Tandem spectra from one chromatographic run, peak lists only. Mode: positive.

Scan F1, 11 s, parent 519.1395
{83.924, 3} / {84.877, 3} / {91.057, 15} / {149.045, 14} / {167.056, 34} / {225.043, 5} / {281.051, 11} / {283.031, 13} / {299.061, 100} / {344.979, 23} / {359.026, 10} / {415.035, 4} / {508.567, 3}

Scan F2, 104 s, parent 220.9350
{84.952, 3} / {90.977, 100} / {91.012, 3} / {107.085, 3} / {109.101, 4} / {111.061, 3} / {137.096, 6} / {153.091, 5} / {161.096, 3} / {165.091, 4} / {174.970, 3} / {174.984, 20} / {175.148, 4} / {179.991, 3} / {193.159, 7} / {198.002, 5}

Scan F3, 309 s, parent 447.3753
{149.023, 15} / {173.169, 2} / {209.108, 4} / {221.108, 39} / {222.115, 5} / {404.320, 51} / {405.327, 100} / {447.373, 75}

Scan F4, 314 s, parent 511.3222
{89.060, 17} / {133.086, 9} / {185.973, 5} / {216.885, 10} / {258.194, 5} / {301.072, 5} / {340.098, 5} / {386.449, 5} / {511.320, 100}

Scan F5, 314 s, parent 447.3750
{76.955, 2} / {91.058, 2} / {136.088, 3} / {149.024, 11} / {195.077, 2} / {208.099, 4} / {209.107, 4} / {221.108, 39} / {221.128, 2} / {231.053, 3} / {404.319, 50} / {405.272, 3} / {405.327, 100} / {447.373, 74}

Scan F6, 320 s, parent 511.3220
{89.060, 14} / {102.068, 3} / {104.128, 3} / {133.085, 3} / {199.169, 3} / {216.886, 18} / {511.322, 100}

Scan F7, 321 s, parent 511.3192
{89.060, 11} / {133.086, 4} / {216.886, 19} / {294.786, 2} / {321.059, 2} / {439.358, 2} / {466.405, 4} / {482.183, 2} / {511.321, 100}

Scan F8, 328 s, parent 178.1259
{88.022, 1} / {91.054, 11} / {119.049, 39} / {178.123, 100}

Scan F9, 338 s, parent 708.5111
{81.070, 1} / {89.060, 1} / {117.091, 1} / {304.878, 1} / {327.078, 9} / {383.141, 23} / {439.204, 50} / {459.116, 1} / {495.266, 100} / {551.329, 50} / {607.392, 56} / {636.544, 1} / {663.454, 52}

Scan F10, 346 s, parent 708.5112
{327.077, 8} / {383.141, 24} / {439.203, 52} / {495.266, 100} / {551.328, 51} / {607.391, 54} / {663.454, 48}

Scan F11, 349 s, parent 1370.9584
{327.077, 4} / {383.141, 16} / {439.203, 47} / {495.266, 100} / {551.328, 56} / {607.391, 54} / {663.454, 84} / {708.512, 10}

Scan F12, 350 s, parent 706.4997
{327.078, 8} / {383.141, 24} / {439.204, 49} / {440.207, 1} / {495.266, 100} / {496.271, 2} / {497.272, 1} / {551.329, 45} / {607.391, 41} / {609.400, 2} / {663.454, 30}

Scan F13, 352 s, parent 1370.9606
{327.078, 4} / {328.082, 1} / {383.141, 17} / {384.144, 6} / {439.204, 49} / {440.207, 20} / {495.266, 100} / {496.270, 54} / {551.329, 54} / {552.332, 36} / {607.392, 48} / {608.395, 37} / {663.454, 68} / {664.458, 68} / {708.512, 7} / {709.516, 7}

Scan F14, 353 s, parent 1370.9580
{327.078, 5} / {328.082, 1} / {383.141, 18} / {384.144, 6} / {439.204, 46} / {440.207, 19} / {495.266, 100} / {496.269, 51} / {551.329, 53} / {552.332, 33} / {607.391, 43} / {608.395, 34} / {663.454, 63} / {664.458, 58} / {708.511, 6} / {709.516, 6}

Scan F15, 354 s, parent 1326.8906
{327.078, 9} / {328.081, 2} / {383.141, 28} / {384.146, 9} / {400.423, 1} / {439.204, 49} / {440.207, 22} / {495.266, 100} / {496.269, 56} / {551.243, 2} / {551.329, 48} / {552.332, 33} / {607.392, 52} / {608.396, 44} / {663.455, 30} / {664.458, 27}

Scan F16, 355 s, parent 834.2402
{91.057, 100} / {149.045, 24} / {167.056, 56} / {221.085, 21} / {225.043, 31} / {226.044, 8} / {227.041, 8} / {239.095, 73} / {240.096, 25} / {241.093, 14} / {268.978, 8} / {281.050, 7} / {285.009, 39} / {286.010, 17} / {287.007, 19} / {299.061, 100} / {300.062, 37} / {301.059, 40} / {303.020, 8} / {344.974, 15} / {345.978, 8} / {346.976, 11} / {355.070, 93} / {356.071, 44} / {357.068, 65} / {359.029, 27} / {360.030, 18} / {361.027, 18} / {373.081, 10} / {374.080, 6} / {375.080, 7} / {416.038, 9} / {417.037, 8} / {418.996, 7} / {420.993, 11} / {447.349, 9}

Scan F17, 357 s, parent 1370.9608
{327.078, 3} / {383.141, 13} / {439.204, 39} / {495.266, 100} / {496.270, 2} / {551.329, 52} / {607.392, 51} / {607.474, 1} / {663.454, 86} / {708.513, 8}

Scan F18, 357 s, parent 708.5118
{327.078, 9} / {383.141, 24} / {439.204, 52} / {495.266, 100} / {551.329, 50} / {607.392, 53} / {663.454, 47}

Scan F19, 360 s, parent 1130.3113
{91.057, 100} / {149.045, 25} / {167.055, 60} / {168.055, 5} / {221.084, 18} / {225.043, 59} / {226.045, 5} / {227.022, 9} / {239.095, 82} / {240.095, 7} / {241.092, 7} / {268.977, 9} / {281.050, 10} / {283.029, 7} / {285.009, 37} / {286.012, 7} / {299.061, 99} / {300.062, 27} / {301.059, 28} / {344.975, 5} / {355.069, 68} / {356.072, 26} / {357.067, 23} / {359.029, 48} / {360.028, 8} / {361.028, 26} / {418.996, 5} / {429.089, 25} / {430.088, 8} / {431.087, 10} / {436.989, 5} / {447.345, 7} / {467.430, 9} / {479.035, 5} / {512.701, 5} / {588.154, 5}

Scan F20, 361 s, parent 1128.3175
{91.058, 66} / {149.045, 23} / {167.056, 58} / {221.084, 23} / {225.043, 56} / {227.022, 4} / {239.095, 78} / {258.769, 4} / {268.977, 4} / {281.050, 11} / {283.031, 4} / {285.010, 36} / {295.103, 6} / {299.061, 100} / {339.037, 4} / {344.977, 19} / {355.070, 84} / {359.029, 69} / {373.081, 13} / {415.033, 9} / {429.089, 43} / {432.972, 3} / {465.415, 4} / {475.149, 3} / {503.108, 4} / {752.583, 4} / {1064.633, 4}

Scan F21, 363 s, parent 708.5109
{109.101, 1} / {327.078, 10} / {383.141, 29} / {439.204, 50} / {495.266, 100} / {551.328, 53} / {607.391, 57} / {663.454, 49}

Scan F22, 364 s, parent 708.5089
{91.058, 1} / {327.078, 9} / {383.141, 26} / {439.203, 58} / {495.266, 100} / {551.329, 60} / {607.392, 65} / {663.340, 2} / {663.454, 52}

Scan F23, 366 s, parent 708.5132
{85.101, 1} / {109.101, 2} / {327.078, 7} / {383.142, 26} / {439.204, 49} / {495.266, 100} / {551.328, 57} / {607.391, 54} / {663.454, 43}

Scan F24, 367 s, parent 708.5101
{81.070, 1} / {222.104, 1} / {315.178, 1} / {327.077, 8} / {344.961, 1} / {383.141, 24} / {439.203, 52} / {495.266, 100} / {551.329, 53} / {560.626, 1} / {607.392, 51} / {607.491, 2} / {663.454, 50} / {683.119, 1}

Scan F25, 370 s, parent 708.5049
{95.085, 3} / {170.046, 2} / {175.133, 2} / {220.075, 2} / {327.078, 4} / {340.855, 2} / {383.141, 25} / {416.206, 2} / {432.329, 2} / {439.202, 52} / {495.265, 100} / {551.329, 48} / {607.391, 63} / {663.454, 51}

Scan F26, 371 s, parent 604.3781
{83.086, 1} / {87.044, 35} / {109.101, 1} / {121.065, 15} / {161.096, 1} / {163.076, 10} / {177.127, 100} / {193.013, 15} / {194.017, 5} / {207.102, 68} / {219.138, 7} / {263.164, 70} / {305.138, 10} / {306.141, 7} / {333.169, 17} / {334.172, 17} / {447.345, 1} / {475.232, 3}

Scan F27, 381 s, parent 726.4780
{88.022, 40} / {95.085, 1} / {116.053, 100} / {117.091, 1} / {148.025, 8} / {165.092, 1} / {680.474, 7} / {726.478, 24}

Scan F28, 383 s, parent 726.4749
{88.022, 42} / {116.053, 100} / {148.025, 9} / {612.416, 1} / {680.472, 8} / {726.478, 29}

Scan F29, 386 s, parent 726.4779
{81.070, 1} / {88.022, 42} / {95.085, 2} / {116.053, 100} / {117.091, 1} / {148.025, 11} / {447.345, 1} / {453.356, 3} / {680.477, 8} / {726.479, 26}

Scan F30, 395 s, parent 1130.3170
{91.057, 95} / {114.073, 6} / {149.045, 29} / {167.056, 63} / {168.055, 4} / {221.084, 26} / {225.043, 63} / {226.044, 11} / {227.022, 13} / {227.041, 8} / {239.095, 100} / {240.096, 23} / {241.093, 11} / {268.979, 5} / {281.052, 12} / {283.030, 6} / {285.009, 35} / {286.010, 10} / {287.007, 5} / {299.061, 92} / {300.062, 32} / {301.059, 26} / {344.977, 17} / {355.070, 77} / {356.070, 28} / {357.069, 32} / {359.028, 65} / {360.030, 25} / {361.026, 21} / {373.079, 12} / {415.036, 10} / {418.996, 11} / {429.089, 23} / {430.089, 16} / {431.088, 17} / {447.349, 10}

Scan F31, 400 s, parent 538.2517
{108.924, 4} / {180.902, 2} / {214.890, 100} / {215.890, 23} / {282.276, 3} / {283.283, 4} / {369.062, 4} / {370.064, 6} / {383.077, 3} / {384.080, 5} / {447.346, 1} / {493.443, 2} / {496.570, 1}

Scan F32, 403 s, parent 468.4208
{81.070, 21} / {82.073, 2} / {83.085, 9} / {84.081, 7} / {85.101, 3} / {93.069, 2} / {95.086, 19} / {97.101, 8} / {100.075, 3} / {107.085, 5} / {109.101, 10} / {110.096, 3} / {111.116, 4} / {121.101, 7} / {123.117, 7} / {126.090, 2} / {133.085, 2} / {135.117, 2} / {147.116, 2} / {149.132, 2} / {152.143, 7} / {197.980, 2} / {220.206, 4} / {342.316, 7} / {385.401, 2} / {410.374, 9} / {427.394, 2} / {447.341, 3} / {450.411, 2} / {468.426, 100}

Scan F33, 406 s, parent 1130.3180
{91.057, 92} / {114.074, 4} / {149.045, 23} / {167.055, 64} / {168.056, 7} / {221.084, 28} / {225.043, 59} / {226.044, 12} / {227.021, 6} / {227.041, 4} / {239.095, 89} / {240.096, 21} / {241.092, 14} / {268.979, 5} / {281.052, 12} / {283.028, 5} / {285.009, 34} / {286.008, 5} / {287.009, 6} / {295.101, 6} / {299.061, 100} / {300.063, 32} / {301.060, 19} / {344.976, 14} / {355.070, 67} / {356.072, 28} / {357.070, 27} / {359.028, 55} / {360.030, 28} / {361.027, 26} / {415.037, 11} / {417.035, 4} / {429.088, 30} / {430.090, 12} / {431.088, 14} / {503.113, 4}

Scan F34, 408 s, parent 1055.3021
{91.057, 94} / {127.041, 6} / {149.045, 14} / {167.055, 64} / {221.085, 11} / {225.043, 38} / {226.043, 9} / {239.095, 80} / {240.096, 13} / {281.053, 12} / {285.010, 38} / {299.062, 100} / {300.060, 45} / {342.994, 7} / {344.979, 7} / {355.071, 68} / {356.072, 51} / {359.031, 42} / {360.029, 11} / {370.119, 7} / {373.082, 8} / {415.038, 12} / {429.091, 25} / {429.363, 6} / {551.927, 6}

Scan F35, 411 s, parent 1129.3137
{91.058, 85} / {149.045, 25} / {167.056, 64} / {168.056, 5} / {221.085, 29} / {222.084, 3} / {225.044, 49} / {226.043, 9} / {227.022, 10} / {239.095, 82} / {240.096, 18} / {268.978, 8} / {281.051, 10} / {283.029, 4} / {285.010, 40} / {286.010, 9} / {295.102, 9} / {299.061, 100} / {299.095, 4} / {300.062, 34} / {303.019, 3} / {313.115, 3} / {342.996, 9} / {344.977, 15} / {345.979, 4} / {355.070, 76} / {356.071, 34} / {359.029, 58} / {360.030, 25} / {373.080, 8} / {374.082, 5} / {415.035, 4} / {418.996, 5} / {429.090, 32} / {430.090, 18} / {447.348, 11}

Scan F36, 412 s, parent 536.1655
{91.057, 11} / {149.045, 14} / {167.056, 29} / {221.084, 3} / {223.064, 4} / {225.043, 4} / {239.095, 8} / {281.050, 11} / {283.030, 5} / {284.295, 2} / {299.061, 100} / {312.326, 2} / {344.977, 17} / {359.029, 10} / {415.037, 14} / {447.348, 1} / {494.565, 1} / {503.108, 5}

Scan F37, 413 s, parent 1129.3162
{91.057, 83} / {149.045, 25} / {150.046, 3} / {167.056, 50} / {168.056, 5} / {221.084, 28} / {225.043, 58} / {226.043, 12} / {227.023, 10} / {239.095, 91} / {240.095, 22} / {268.978, 5} / {281.051, 10} / {282.052, 3} / {283.031, 4} / {285.010, 38} / {286.010, 12} / {295.103, 11} / {299.061, 100} / {300.061, 35} / {310.311, 3} / {342.997, 9} / {344.979, 15} / {355.070, 84} / {356.071, 33} / {359.029, 64} / {360.030, 29} / {373.083, 9} / {374.082, 4} / {415.036, 12} / {416.038, 4} / {418.995, 9} / {419.995, 3} / {429.089, 34} / {430.090, 21} / {447.349, 9}

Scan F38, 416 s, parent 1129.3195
{91.057, 86} / {93.037, 2} / {149.045, 28} / {150.045, 2} / {167.056, 59} / {168.056, 4} / {221.085, 24} / {222.086, 4} / {225.043, 60} / {226.043, 9} / {227.023, 12} / {239.095, 91} / {240.095, 18} / {268.979, 8} / {281.051, 11} / {285.009, 37} / {286.010, 10} / {295.102, 3} / {299.061, 100} / {300.062, 39} / {342.998, 8} / {344.977, 12} / {345.977, 4} / {355.070, 75} / {356.071, 39} / {359.029, 60} / {360.030, 27} / {373.082, 10} / {415.035, 10} / {416.038, 3} / {418.996, 10} / {419.998, 3} / {429.089, 38} / {430.089, 22} / {447.347, 5} / {465.988, 2}

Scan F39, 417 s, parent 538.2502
{85.101, 1} / {108.924, 2} / {214.890, 84} / {215.890, 19} / {254.248, 2} / {255.252, 1} / {281.295, 26} / {282.276, 84} / {282.306, 12} / {283.282, 100} / {285.301, 1} / {299.305, 20} / {300.309, 22} / {311.316, 2} / {313.329, 1} / {369.064, 3} / {370.066, 4} / {383.081, 2} / {384.082, 2} / {447.350, 2} / {493.443, 4}

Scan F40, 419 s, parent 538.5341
{214.890, 15} / {215.890, 4} / {254.247, 2} / {255.252, 1} / {281.295, 26} / {282.276, 79} / {283.282, 100} / {299.305, 21} / {300.309, 23} / {310.305, 1} / {311.314, 2} / {493.444, 2} / {496.574, 1} / {520.531, 2} / {538.529, 5}

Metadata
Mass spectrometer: Q-Exactive
Study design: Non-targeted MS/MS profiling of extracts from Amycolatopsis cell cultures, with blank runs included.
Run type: blank
Method: Q-Exactive LC-MS/MS
Data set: Amycolatopsis Extracts
Repository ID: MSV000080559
